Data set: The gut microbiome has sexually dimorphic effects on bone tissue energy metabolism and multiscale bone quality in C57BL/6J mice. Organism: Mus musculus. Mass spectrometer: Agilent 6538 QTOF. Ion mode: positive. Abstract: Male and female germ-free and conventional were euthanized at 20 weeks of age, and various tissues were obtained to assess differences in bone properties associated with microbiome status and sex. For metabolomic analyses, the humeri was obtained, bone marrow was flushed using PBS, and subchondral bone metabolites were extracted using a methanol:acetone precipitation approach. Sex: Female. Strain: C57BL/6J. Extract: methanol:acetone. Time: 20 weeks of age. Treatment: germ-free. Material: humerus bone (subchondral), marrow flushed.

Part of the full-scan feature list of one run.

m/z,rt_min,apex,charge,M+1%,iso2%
130.962,20.96,1.3e3,-,-,-
126.124,20.98,1.5e3,-,-,-
297.164,20.98,1.4e3,-,-,-
132.099,20.98,1.2e3,-,-,-
173.076,20.98,1.0e3,-,-,-
134.940,21.01,2.5e3,-,-,-
176.982,21.01,1.4e3,-,-,-
276.886,21.01,1.3e3,-,-,-
112.987,21.01,1.3e3,-,-,-
142.970,21.03,2.2e3,-,-,-
156.957,21.03,1.7e3,-,-,-
226.906,21.03,1.4e3,-,-,-
110.956,21.05,2.1e3,-,-,-
110.970,21.05,1.5e3,-,-,-
150.908,21.05,1.4e3,-,-,-
175.915,21.05,1.3e3,-,-,-
217.097,21.07,4.0e3,-,-,-
138.097,21.07,2.5e3,-,-,-
166.954,21.07,8.8e2,-,-,-
130.978,21.10,2.4e3,-,-,-
285.271,21.10,2.2e3,-,-,-
1259.933,21.10,1.4e3,-,-,-
142.974,21.12,2.5e3,-,-,-
114.955,21.12,2.4e3,-,-,-
305.239,21.12,1.3e3,-,-,-
1543.926,21.12,1.0e3,-,-,-
150.929,21.14,1.7e3,-,-,-
133.908,21.14,1.5e3,-,-,-
190.927,21.14,1.4e3,-,-,-
176.986,21.14,1.2e3,-,-,-
126.997,21.14,1.1e3,-,-,-
136.045,21.14,1.0e3,-,-,-
293.202,21.14,7.9e2,-,-,-
152.901,21.17,1.4e3,-,-,-
109.099,21.17,1.4e3,-,-,-
139.002,21.19,1.3e3,-,-,-
151.918,21.19,1.2e3,-,-,-
269.129,21.19,1.2e3,-,-,-
193.972,21.19,1.1e3,-,-,-
277.210,21.19,1.0e3,-,-,-
245.095,21.21,1.4e3,-,-,-
105.940,21.21,1.3e3,-,-,-
136.057,21.23,3.4e3,-,-,-
130.982,21.23,2.1e3,-,-,-
130.155,21.23,1.3e3,-,-,-
215.083,21.23,1.1e3,-,-,-
333.163,21.23,7.7e2,-,-,-
257.242,21.26,4.6e3,-,-,-
347.125,21.26,1.3e3,-,-,-
413.261,21.28,2.6e3,-,-,-
158.972,21.28,2.4e3,-,-,-
161.977,21.28,2.0e3,-,-,-
205.905,21.28,1.3e3,-,-,-
425.210,21.30,2.0e3,-,-,-
193.991,21.30,1.6e3,-,-,-
111.940,21.30,1.5e3,-,-,-
110.067,21.30,8.9e2,-,-,-
295.188,21.32,1.4e3,-,-,-
133.924,21.32,8.4e2,-,-,-
297.164,21.35,1.8e3,-,-,-
100.074,21.35,1.4e3,-,-,-
146.077,21.35,1.4e3,-,-,-
441.294,21.35,1.2e3,-,-,-
105.068,21.35,9.3e2,-,-,-
231.905,21.37,1.3e3,-,-,-
109.987,21.37,7.6e2,-,-,-
248.893,21.39,1.7e3,-,-,-
259.125,21.39,1.1e3,-,-,-
144.062,21.39,1.0e3,-,-,-
265.881,21.39,1.0e3,-,-,-
226.152,21.39,8.6e2,-,-,-
132.099,21.42,1.9e3,-,-,-
134.997,21.42,1.2e3,-,-,-
126.961,21.46,1.3e3,-,-,-
215.083,21.48,1.5e3,-,-,-
258.247,21.48,1.2e3,-,-,-
245.095,21.51,1.5e3,-,-,-
136.045,21.51,1.2e3,-,-,-
288.918,21.51,1.0e3,-,-,-
425.203,21.53,1.2e3,-,-,-
354.263,21.53,9.0e2,-,-,-
116.947,21.55,1.0e3,-,-,-
102.127,21.57,1.9e3,-,-,-
132.063,21.57,1.7e3,-,-,-
250.174,21.57,1.5e3,-,-,-
1259.935,21.57,1.3e3,-,-,-
441.287,21.60,9.7e2,-,-,-
383.201,21.60,6.0e2,-,-,-
114.088,21.62,1.2e3,-,-,-
126.961,21.64,2.0e3,-,-,-
262.918,21.64,1.2e3,-,-,-
142.974,21.67,1.2e3,-,-,-
106.062,21.67,9.6e2,-,-,-
132.075,21.67,7.8e2,-,-,-
293.202,21.71,6.5e2,-,-,-
111.940,21.73,2.0e3,-,-,-
305.148,21.73,1.8e3,-,-,-
267.113,21.80,1.5e3,-,-,-
114.955,21.80,1.3e3,-,-,-
425.210,21.80,1.2e3,-,-,-
441.849,21.80,8.6e2,-,-,-
291.187,21.80,8.2e2,-,-,-
120.078,21.82,1.5e3,-,-,-
301.140,21.87,1.4e3,-,-,-
215.139,21.89,9.6e2,-,-,-
172.089,21.91,1.6e3,-,-,-
285.276,21.91,1.3e3,-,-,-
308.853,21.94,1.8e3,-,-,-
200.950,21.94,1.7e3,-,-,-
110.056,21.94,1.3e3,-,-,-
675.778,21.96,1.8e3,-,-,-
297.164,21.96,1.7e3,-,-,-
148.084,21.96,1.5e3,-,-,-
215.083,21.96,1.1e3,-,-,-
504.828,21.96,1.0e3,-,-,-
137.958,21.96,9.5e2,-,-,-
439.812,21.98,1.5e3,-,-,-
345.902,21.98,1.5e3,-,-,-
193.159,21.98,8.8e2,-,-,-
393.833,22.01,1.9e3,-,-,-
930.713,22.01,1.3e3,-,-,-
164.925,22.03,6.1e3,-,-,-
114.088,22.03,1.9e3,-,-,-
563.787,22.05,2.6e3,-,-,-
648.760,22.05,2.2e3,-,-,-
760.755,22.05,2.0e3,-,-,-
158.066,22.05,1.9e3,-,-,-
735.736,22.05,1.3e3,-,-,-
621.746,22.05,1.1e3,-,-,-
335.872,22.07,5.9e3,-,-,-
250.900,22.07,4.8e3,-,-,-
420.853,22.07,4.4e3,-,-,-
447.872,22.07,3.2e3,-,-,-
532.844,22.07,2.9e3,-,-,-
260.925,22.07,2.3e3,-,-,-
617.824,22.07,1.9e3,-,-,-
310.855,22.07,1.9e3,-,-,-
354.840,22.07,1.8e3,-,-,-
565.779,22.07,1.5e3,-,-,-
845.737,22.07,1.4e3,-,-,-
702.804,22.07,1.3e3,-,-,-
301.134,22.07,1.2e3,-,-,-
505.829,22.10,3.7e3,-,-,-
165.922,22.10,3.0e3,-,-,-
478.807,22.10,2.1e3,-,-,-
507.825,22.10,1.9e3,-,-,-
439.819,22.10,1.8e3,-,-,-
733.737,22.10,1.7e3,-,-,-
395.830,22.10,1.5e3,-,-,-
158.070,22.12,3.1e3,-,-,-
337.870,22.12,2.2e3,-,-,-
133.072,22.12,2.1e3,-,-,-
252.898,22.12,1.6e3,-,-,-
438.194,22.14,2.2e3,-,-,-
136.045,22.14,1.6e3,-,-,-
124.404,22.16,3.5e3,-,-,-
124.551,22.16,2.5e3,-,-,-
124.726,22.16,1.3e3,-,-,-
148.089,22.19,3.1e3,-,-,-
124.606,22.19,2.0e3,-,-,-
318.884,22.19,1.7e3,-,-,-
124.672,22.21,1.7e3,-,-,-
269.860,22.21,1.7e3,-,-,-
126.062,22.21,1.4e3,-,-,-
305.148,22.23,4.7e3,-,-,-
167.147,22.23,2.7e3,-,-,-
174.143,22.26,4.8e3,-,-,-
438.187,22.26,3.1e3,-,-,-
289.119,22.26,2.8e3,-,-,-
213.139,22.26,2.5e3,-,-,-
289.155,22.26,1.7e3,-,-,-
162.992,22.28,2.3e3,-,-,-
349.176,22.28,2.2e3,-,-,-
245.095,22.30,3.3e3,-,-,-
167.134,22.30,2.5e3,-,-,-
245.127,22.30,1.9e3,-,-,-
175.118,22.32,3.1e3,-,-,-
233.906,22.32,3.0e3,-,-,-
262.129,22.32,1.9e3,-,-,-
215.139,22.32,1.8e3,-,-,-
206.890,22.32,1.8e3,-,-,-
215.119,22.35,2.4e3,-,-,-
301.895,22.35,1.7e3,-,-,-
550.620,22.37,6.3e3,-,-,-
198.125,22.37,4.9e3,-,-,-
331.204,22.37,1.9e3,-,-,-
369.252,22.37,1.5e3,-,-,-
464.885,22.37,1.4e3,-,-,-
305.154,22.39,5.4e3,-,-,-
284.907,22.39,2.4e3,-,-,-
215.083,22.39,2.4e3,-,-,-
437.867,22.41,3.0e3,-,-,-
175.952,22.41,2.6e3,-,-,-
505.860,22.41,1.6e3,-,-,-
453.164,22.41,1.5e3,-,-,-
104.958,22.44,4.3e3,-,-,-
522.586,22.44,2.7e3,-,-,-
295.147,22.44,2.5e3,-,-,-
285.329,22.46,2.8e3,-,-,-
379.913,22.48,3.0e3,-,-,-
